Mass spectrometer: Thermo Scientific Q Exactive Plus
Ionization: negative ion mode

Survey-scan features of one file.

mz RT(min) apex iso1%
461.327 13.47 9.5e4 29
699.164 13.48 6.1e5 -
738.175 13.48 4.0e5 31
303.218 13.48 2.3e5 -
716.155 13.48 1.9e5 -
271.228 13.48 1.7e5 -
472.365 13.48 8.5e4 -
247.170 13.50 6.6e5 18
828.205 13.50 5.5e5 28
243.197 13.50 4.0e5 16
499.310 13.50 3.0e5 27
806.184 13.50 2.8e5 28
779.164 13.50 8.0e4 -
436.284 13.50 4.5e5 -
293.212 13.50 4.2e5 17
347.244 13.50 3.1e5 19
564.373 13.50 1.8e5 38
809.216 13.50 1.3e5 -
479.322 13.50 1.2e5 22
462.181 13.50 1.1e5 23
481.354 13.51 6.5e5 33
763.199 13.51 4.3e5 -
802.211 13.51 3.7e5 32
391.270 13.51 2.7e5 -
435.297 13.51 1.8e5 -
853.232 13.52 5.2e5 27
892.245 13.52 2.5e5 34
780.190 13.52 1.9e5 -
870.223 13.52 1.6e5 27
524.336 13.54 1.7e5 25
636.144 13.54 1.2e5 22
495.279 13.54 1.2e5 30
597.133 13.55 4.4e5 20
373.045 13.55 3.7e5 25
307.122 13.55 3.2e5 11
537.328 13.55 2.4e5 29
561.328 13.55 1.9e5 -
313.239 13.55 9.6e4 -
917.248 13.56 3.4e5 28
866.251 13.56 2.6e5 34
827.213 13.56 2.5e5 -
404.302 13.56 2.4e5 24
443.313 13.56 2.3e5 22
956.244 13.56 1.8e5 33
276.197 13.56 1.7e5 -
526.352 13.56 1.6e5 29
844.229 13.56 1.4e5 -
934.239 13.56 1.2e5 -
625.344 13.57 1.4e5 -
419.051 13.57 8.7e4 -
365.231 13.59 4.6e5 19
700.156 13.59 3.7e5 27
541.320 13.59 2.6e5 -
930.267 13.59 2.0e5 -
981.246 13.59 1.9e5 40
891.254 13.59 1.8e5 -
678.135 13.59 1.8e5 21
908.245 13.59 1.3e5 -
433.218 13.59 1.1e5 -
817.577 13.59 8.5e4 46
481.299 13.60 7.6e5 30
328.249 13.60 2.4e5 -
645.026 13.60 1.5e5 18
168.987 13.60 1.5e5 -
562.375 13.60 1.5e5 35
84.009 13.61 6.6e5 -
115.921 13.61 6.2e5 -
538.179 13.61 6.2e5 34
287.971 13.61 2.1e5 7
435.152 13.61 1.9e5 31
84.008 13.61 1.8e5 -
298.006 13.61 1.6e5 -
326.982 13.61 1.3e5 -
1045.261 13.61 9.1e4 36
365.914 13.61 9.0e4 -
764.191 13.61 5.2e5 27
523.364 13.61 4.5e5 33
742.148 13.61 2.6e5 25
366.265 13.61 2.5e5 23
248.961 13.61 2.3e5 -
371.066 13.61 1.5e5 28
212.937 13.61 1.4e5 -
355.959 13.61 1.2e5 -
173.926 13.61 1.1e5 -
284.223 13.61 9.5e4 -
955.252 13.61 9.1e4 -
994.264 13.61 8.7e4 -
715.129 13.61 8.5e4 -
285.244 13.62 3.1e5 18
709.038 13.63 1.1e5 24
789.193 13.64 7.9e5 28
828.205 13.64 4.3e5 33
806.184 13.64 2.4e5 25
234.150 13.64 2.2e5 17
505.302 13.64 1.6e5 28
180.973 13.65 2.1e5 -
115.921 13.66 5.7e5 -
316.948 13.66 1.1e5 -
892.245 13.66 2.7e5 29
870.223 13.66 2.0e5 26
